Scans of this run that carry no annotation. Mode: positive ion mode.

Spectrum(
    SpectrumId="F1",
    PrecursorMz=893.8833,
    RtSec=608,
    mz=[88.1132, 184.0744, 533.4551, 535.4723, 547.4763, 549.4928, 559.4716, 561.4890, 573.4888, 575.5036, 577.5182, 587.5029, 601.5202, 603.5355, 623.5098, 806.5628, 806.5873, 815.7158, 832.5884, 832.7410, 846.6788, 858.7061, 876.7199, 877.7239],
    abundance=[5, 2, 4, 15, 5, 8, 12, 15, 13, 22, 5, 4, 3, 2, 2, 4, 3, 2, 13, 100, 8, 4, 4, 4]
)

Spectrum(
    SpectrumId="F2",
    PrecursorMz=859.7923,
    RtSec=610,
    mz=[263.2377, 339.2921, 547.4682, 559.4718, 560.4755, 561.4875, 562.4915, 563.5042, 564.5059, 573.4870, 574.4943, 575.5056, 576.5062, 585.4861, 586.4919, 587.5020, 588.5076, 590.5185, 599.5040, 600.5070, 601.5185, 602.5219, 758.5701, 823.7210, 824.7178, 840.8195, 841.7321, 841.8193, 842.7303, 856.9918],
    abundance=[5, 3, 3, 22, 18, 100, 82, 15, 14, 20, 15, 16, 17, 19, 19, 20, 19, 3, 43, 36, 25, 25, 7, 3, 3, 5, 18, 16, 33, 3]
)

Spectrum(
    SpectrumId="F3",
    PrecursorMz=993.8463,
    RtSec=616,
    mz=[88.1127, 942.8483],
    abundance=[11, 100]
)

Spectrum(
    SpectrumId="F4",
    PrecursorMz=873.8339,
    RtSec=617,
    mz=[245.2273, 261.2225, 263.2382, 264.2417, 313.2753, 337.2751, 339.2905, 550.4930, 573.4895, 574.4921, 575.5031, 576.5059, 577.5199, 578.5233, 599.5046, 600.5070, 601.5210, 602.5223, 604.5400, 838.7391, 855.7455, 856.7474, 870.9751],
    abundance=[2, 3, 6, 3, 4, 3, 2, 3, 30, 48, 72, 100, 15, 24, 52, 79, 27, 48, 3, 10, 5, 74, 7]
)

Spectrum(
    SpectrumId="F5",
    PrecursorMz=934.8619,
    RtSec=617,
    mz=[264.2696, 577.5072, 597.4811, 612.6064, 613.5159, 630.6210, 877.7259, 896.7727, 913.7955, 916.8511, 934.8550],
    abundance=[5, 2, 2, 9, 2, 15, 100, 2, 89, 34, 22]
)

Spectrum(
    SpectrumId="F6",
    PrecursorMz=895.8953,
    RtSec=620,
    mz=[535.4700, 537.4889, 549.4879, 551.5085, 561.4888, 563.5051, 575.5038, 577.5189, 589.5211, 808.5873, 817.7369, 834.6000, 834.7518],
    abundance=[9, 19, 9, 3, 31, 12, 25, 7, 4, 2, 2, 13, 100]
)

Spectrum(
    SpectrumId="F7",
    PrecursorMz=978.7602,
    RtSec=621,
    mz=[587.5103, 589.5229, 601.5209, 615.5344, 623.5046, 632.6337, 637.5202, 639.5384, 651.5372, 655.5605, 656.5590, 854.7275, 903.7513, 918.8581, 919.7712, 936.8021, 943.8709, 961.8115, 978.7609],
    abundance=[2, 3, 4, 6, 1, 2, 4, 4, 2, 1, 2, 1, 2, 2, 6, 57, 2, 2, 100]
)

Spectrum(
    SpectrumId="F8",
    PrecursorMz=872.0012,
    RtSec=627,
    mz=[147.1165, 159.1178, 161.1335, 201.1648, 203.1804, 215.1826, 229.1975, 241.1941, 247.2441, 255.2114, 257.2259, 283.2343, 287.2721, 297.2623, 311.2749, 367.3378, 369.3521, 369.3826, 381.3521, 383.3723, 575.5049, 575.5365, 577.5173, 599.4957, 688.5610, 688.6128, 726.5936, 726.6198],
    abundance=[3, 2, 8, 3, 2, 2, 2, 2, 3, 6, 11, 2, 4, 6, 4, 13, 100, 3, 95, 5, 18, 9, 2, 3, 3, 35, 6, 27]
)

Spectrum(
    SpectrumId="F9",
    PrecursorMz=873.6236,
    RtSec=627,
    mz=[184.0726, 257.2289, 263.2399, 269.2222, 339.2920, 367.3360, 369.3514, 381.3542, 550.5189, 551.5030, 552.5107, 573.4868, 574.4907, 575.5052, 575.6871, 576.5068, 577.4839, 577.5208, 578.5284, 599.5054, 600.5063, 601.5212, 602.5222, 603.5393, 688.6065, 709.5998, 726.6179, 786.6109, 854.0320, 856.7454, 857.7599, 871.7206, 871.7624],
    abundance=[3, 2, 3, 2, 4, 2, 25, 24, 3, 10, 8, 4, 5, 100, 3, 12, 2, 48, 3, 8, 10, 78, 6, 11, 16, 3, 12, 4, 2, 8, 11, 14, 2]
)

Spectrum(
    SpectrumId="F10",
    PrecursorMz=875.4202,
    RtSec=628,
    mz=[239.2376, 263.2380, 264.2413, 265.2536, 313.2748, 339.2902, 575.5028, 576.5067, 577.5178, 578.5214, 601.5186, 602.5224, 603.5363, 604.5381, 840.7544, 857.7628, 858.7646, 872.9869],
    abundance=[2, 6, 2, 4, 3, 3, 95, 78, 78, 61, 100, 84, 32, 31, 5, 7, 30, 5]
)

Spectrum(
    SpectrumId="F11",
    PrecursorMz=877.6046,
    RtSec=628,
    mz=[263.2373, 265.2518, 575.5050, 576.5089, 577.5146, 578.5203, 579.5286, 580.5314, 601.5210, 602.5245, 603.5292, 604.5336, 605.5445, 606.5461, 860.7716, 874.9868],
    abundance=[2, 3, 27, 68, 94, 100, 49, 32, 20, 54, 67, 60, 11, 9, 15, 2]
)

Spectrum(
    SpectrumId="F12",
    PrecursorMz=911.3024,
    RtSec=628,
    mz=[265.2526, 266.2581, 575.4998, 576.5095, 577.5130, 578.5181, 579.5280, 580.5304, 601.5195, 602.5226, 603.5280, 604.5323, 605.5453, 606.5457, 606.8466, 607.8555, 608.8641, 609.8691, 610.8738, 611.8824, 612.8850, 860.7744, 876.8008, 877.7994, 911.3096],
    abundance=[2, 2, 10, 46, 95, 100, 65, 49, 8, 38, 74, 73, 11, 13, 15, 17, 14, 14, 9, 6, 4, 10, 3, 78, 91]
)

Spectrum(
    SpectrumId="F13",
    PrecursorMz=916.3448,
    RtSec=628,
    mz=[610.8738, 611.8813, 612.8882, 613.8937, 614.8945, 916.3415],
    abundance=[5, 53, 47, 17, 2, 100]
)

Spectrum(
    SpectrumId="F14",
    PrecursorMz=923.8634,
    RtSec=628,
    mz=[577.5192, 603.5365, 610.8754, 611.8807, 612.8877, 613.8928, 614.8983, 625.5198, 651.5344, 907.7755, 916.3426, 916.8282],
    abundance=[19, 6, 9, 100, 92, 35, 4, 5, 4, 3, 55, 2]
)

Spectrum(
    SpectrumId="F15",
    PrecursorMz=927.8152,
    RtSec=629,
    mz=[265.2527, 313.2540, 339.2896, 577.5208, 578.5242, 579.5274, 580.5301, 599.5051, 600.5082, 601.5206, 602.5243, 603.5363, 604.5405, 605.5421, 606.5437, 625.5202, 626.5255, 627.5336, 628.5394, 629.5518, 630.5558, 651.5359, 653.5428, 654.5455, 892.7836, 907.7770, 910.7960, 924.8083, 927.8181],
    abundance=[1, 1, 1, 16, 3, 5, 3, 2, 4, 3, 4, 6, 2, 1, 1, 5, 1, 5, 8, 5, 11, 5, 1, 1, 1, 1, 10, 3, 100]
)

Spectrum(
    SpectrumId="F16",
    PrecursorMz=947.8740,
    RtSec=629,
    mz=[88.1129, 89.1155, 577.5251, 578.5250, 579.5285, 580.5299, 599.5063, 600.5075, 601.5210, 602.5244, 603.5369, 604.5369, 605.5401, 606.5482, 626.5268, 627.5338, 628.5403, 629.5520, 630.5564, 653.5439, 654.5457, 910.7928, 927.8209, 947.8735],
    abundance=[7, 2, 3, 8, 13, 8, 7, 14, 8, 15, 4, 6, 4, 3, 2, 15, 28, 18, 37, 3, 3, 22, 100, 30]
)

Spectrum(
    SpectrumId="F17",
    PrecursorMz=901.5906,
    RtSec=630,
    mz=[263.2375, 265.2530, 289.2530, 339.2903, 340.2934, 574.4911, 575.5040, 576.5074, 577.5198, 578.5230, 599.5040, 600.5082, 601.5175, 602.5215, 603.5338, 604.5364, 627.5358, 628.5392, 629.5518, 630.5544, 866.7690, 883.7757, 884.7785, 898.9176],
    abundance=[4, 4, 2, 4, 2, 2, 7, 10, 17, 23, 9, 15, 97, 100, 64, 66, 17, 29, 3, 5, 9, 4, 53, 6]
)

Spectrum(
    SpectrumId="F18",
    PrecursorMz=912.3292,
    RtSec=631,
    mz=[577.5198, 591.5343, 607.8540, 608.8612, 609.8674, 610.8739, 611.8790, 613.5195, 623.4988, 625.5186, 639.5345, 894.8653, 895.7747, 905.7590, 912.3178],
    abundance=[3, 9, 5, 7, 6, 4, 3, 3, 3, 3, 2, 2, 3, 100, 30]
)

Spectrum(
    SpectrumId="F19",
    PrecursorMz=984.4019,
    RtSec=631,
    mz=[60.0821, 88.1122, 102.1283, 339.2889, 577.5216, 589.5157, 591.5352, 603.5364, 607.8563, 608.8622, 609.8660, 610.8712, 611.8829, 612.8830, 613.5219, 625.5189, 630.6176, 639.5370, 894.8737, 895.7755, 905.7585, 912.3158, 912.8023, 981.7511, 984.4077],
    abundance=[3, 5, 79, 2, 11, 5, 27, 3, 21, 21, 19, 15, 11, 7, 11, 7, 2, 7, 7, 9, 28, 69, 100, 3, 29]
)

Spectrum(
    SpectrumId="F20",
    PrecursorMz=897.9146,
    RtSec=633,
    mz=[161.1317, 255.2111, 257.2266, 283.2451, 285.2542, 297.2571, 311.2730, 381.3530, 383.3656, 600.5056, 702.6208, 810.6057],
    abundance=[3, 3, 4, 4, 2, 5, 4, 100, 3, 3, 24, 3]
)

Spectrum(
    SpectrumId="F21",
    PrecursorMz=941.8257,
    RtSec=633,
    mz=[59.0620, 589.5199, 591.5372, 603.5345, 617.5540, 625.5173, 634.6533, 639.5369, 641.5551, 920.8811, 921.7957, 938.8206, 941.8294],
    abundance=[5, 2, 6, 4, 12, 3, 5, 8, 3, 4, 7, 100, 76]
)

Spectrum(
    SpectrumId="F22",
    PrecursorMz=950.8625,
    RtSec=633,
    mz=[295.2434, 313.2543, 339.2907, 603.5375, 605.5524, 625.5217, 627.5376, 629.5536, 649.5218, 651.5382, 653.5529, 677.5538, 933.7953, 941.8278, 947.7748],
    abundance=[3, 5, 4, 100, 9, 3, 6, 6, 5, 35, 3, 2, 17, 3, 2]
)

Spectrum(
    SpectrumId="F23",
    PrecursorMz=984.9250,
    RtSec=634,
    mz=[102.1281, 603.5385, 651.5285, 950.8168, 970.7576, 970.8820],
    abundance=[10, 8, 3, 12, 2, 100]
)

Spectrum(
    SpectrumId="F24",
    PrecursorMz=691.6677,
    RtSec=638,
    mz=[135.1162, 147.1162, 161.1317, 175.1474, 233.2257, 243.2104, 244.2137, 259.2420, 287.2734, 369.3513, 370.3550, 674.5972],
    abundance=[3, 4, 5, 3, 2, 3, 2, 2, 2, 97, 100, 4]
)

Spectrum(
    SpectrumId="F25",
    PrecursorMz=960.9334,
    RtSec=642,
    mz=[102.1284, 946.8813],
    abundance=[33, 100]
)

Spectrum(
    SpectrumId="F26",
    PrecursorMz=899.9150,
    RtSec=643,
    mz=[147.1170, 161.1329, 175.1488, 243.2104, 257.2275, 259.2453, 273.2609, 287.2742, 369.3539, 716.6390],
    abundance=[3, 4, 2, 3, 3, 2, 2, 2, 100, 14]
)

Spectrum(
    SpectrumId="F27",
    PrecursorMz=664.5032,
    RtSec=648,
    mz=[347.2979, 361.3102, 369.3503, 373.3072, 387.3248, 401.3574, 647.5495, 649.5928],
    abundance=[3, 11, 34, 7, 3, 2, 2, 100]
)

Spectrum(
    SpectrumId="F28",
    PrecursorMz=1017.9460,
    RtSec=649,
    mz=[369.3519, 575.5048, 577.5201, 589.5182, 591.5355, 593.5514, 603.5349, 605.5482, 617.5521, 729.6622, 890.8181, 1017.9382],
    abundance=[47, 4, 11, 4, 36, 6, 16, 2, 17, 2, 87, 100]
)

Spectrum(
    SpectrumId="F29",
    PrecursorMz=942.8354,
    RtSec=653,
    mz=[147.1166, 161.1326, 215.1802, 243.2106, 257.2250, 273.2586, 383.3683, 599.5055, 617.5543, 619.5709, 643.5671, 645.5827, 680.6356, 925.8271],
    abundance=[3, 3, 2, 3, 2, 2, 100, 12, 2, 3, 5, 22, 18, 9]
)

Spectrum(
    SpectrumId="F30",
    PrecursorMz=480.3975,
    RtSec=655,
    mz=[88.1137, 89.1153, 149.0950, 163.1128, 165.0920, 175.1137, 177.1255, 191.1106, 201.1283, 205.1209, 215.1476, 233.1495, 317.2458, 401.3478, 411.3580, 429.3746, 480.3925],
    abundance=[11, 6, 3, 3, 31, 2, 3, 5, 2, 4, 3, 2, 3, 4, 2, 100, 3]
)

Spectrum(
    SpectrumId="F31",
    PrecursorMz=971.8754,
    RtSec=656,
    mz=[59.0636, 935.8054, 951.7839, 951.9154, 971.8778],
    abundance=[3, 100, 26, 16, 36]
)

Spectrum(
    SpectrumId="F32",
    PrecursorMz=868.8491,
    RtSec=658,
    mz=[397.3843, 579.5355, 580.5399, 581.5435, 694.6507],
    abundance=[44, 27, 86, 100, 10]
)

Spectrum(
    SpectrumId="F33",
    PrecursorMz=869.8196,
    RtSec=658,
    mz=[579.5356, 580.5392, 581.5427, 582.5468, 869.8292],
    abundance=[20, 78, 100, 22, 70]
)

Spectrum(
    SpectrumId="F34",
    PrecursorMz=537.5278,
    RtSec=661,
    mz=[234.1780, 299.0688, 301.1336, 397.3826, 413.2645, 413.3037, 413.3927, 537.5269],
    abundance=[3, 3, 2, 100, 65, 2, 5, 53]
)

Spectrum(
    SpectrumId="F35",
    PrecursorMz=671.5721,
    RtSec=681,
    mz=[301.1410, 369.3507, 370.3554, 383.3305, 398.3890, 413.2668, 671.5760],
    abundance=[7, 20, 20, 8, 4, 100, 52]
)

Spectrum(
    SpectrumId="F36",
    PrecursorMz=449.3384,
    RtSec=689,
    mz=[59.0620, 252.1690, 293.0169, 414.3829, 449.3425],
    abundance=[100, 4, 4, 3, 81]
)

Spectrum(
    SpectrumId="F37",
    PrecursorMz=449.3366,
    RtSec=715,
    mz=[59.0620, 301.1431, 413.2672],
    abundance=[19, 5, 100]
)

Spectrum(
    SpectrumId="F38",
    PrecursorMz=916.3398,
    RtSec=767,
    mz=[610.8726, 611.8795, 612.8858, 613.8913, 614.8958, 916.3417],
    abundance=[3, 38, 36, 13, 1, 100]
)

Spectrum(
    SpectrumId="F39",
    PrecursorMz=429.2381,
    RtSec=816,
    mz=[88.1122, 102.1256, 137.0952, 149.0960, 163.1111, 165.0901, 165.1152, 175.1109, 177.0910, 177.1273, 187.1080, 191.1057, 201.1294, 205.1214, 219.1378, 233.1527, 247.1685, 261.1826, 317.2461, 383.3312, 401.3398, 411.3600, 429.2403],
    abundance=[4, 2, 4, 10, 17, 97, 3, 5, 11, 4, 4, 15, 3, 15, 10, 3, 3, 3, 3, 12, 4, 8, 100]
)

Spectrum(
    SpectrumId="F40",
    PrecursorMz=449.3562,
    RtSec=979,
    mz=[59.0622],
    abundance=[100]
)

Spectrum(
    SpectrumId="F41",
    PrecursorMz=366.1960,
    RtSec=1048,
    mz=[88.1126, 101.0605, 219.0566, 220.9704, 279.0929, 282.1814, 331.2624, 349.2224, 349.2633, 349.2936, 366.2001],
    abundance=[43, 2, 13, 4, 100, 3, 3, 3, 4, 6, 31]
)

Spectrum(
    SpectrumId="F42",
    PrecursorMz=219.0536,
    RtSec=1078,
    mz=[54.9867, 56.9657, 56.9730, 71.9527, 98.9757, 99.9759, 116.9851, 134.9958, 136.9240, 142.0871, 147.1161, 153.0069, 158.9935, 159.0340, 177.0048, 177.0429, 177.0741, 190.9517, 195.0165, 195.0531, 200.0573, 202.1176, 202.1465, 203.1414, 213.0288, 213.9671],
    abundance=[5, 11, 7, 10, 100, 3, 63, 49, 2, 2, 4, 21, 7, 13, 23, 60, 12, 5, 63, 65, 7, 4, 3, 12, 3, 3]
)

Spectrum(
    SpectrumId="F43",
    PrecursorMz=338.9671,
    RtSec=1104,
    mz=[98.9754, 116.9870, 127.0842, 158.9966, 177.0063, 180.9786, 190.9520, 195.0172, 195.0552, 198.9897, 208.9641, 209.0318, 210.9577, 219.0186, 219.0550, 232.9627, 237.0282, 237.0661, 250.9767, 256.1657, 256.9613, 274.9756, 276.1982, 279.0378, 279.0766, 292.9856, 293.0084, 293.0168, 296.9555, 296.9732, 297.0613, 307.0034, 317.0227, 322.1787, 335.0347, 338.9697],
    abundance=[9, 4, 2, 5, 24, 2, 4, 61, 2, 10, 5, 2, 3, 5, 6, 2, 44, 14, 7, 3, 8, 27, 7, 9, 9, 100, 3, 6, 3, 3, 4, 3, 3, 4, 11, 48]
)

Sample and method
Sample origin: Mus musculus
Sample: material: plasma; treatment: maternal Western diet plus BPA; time: 10 months
Study: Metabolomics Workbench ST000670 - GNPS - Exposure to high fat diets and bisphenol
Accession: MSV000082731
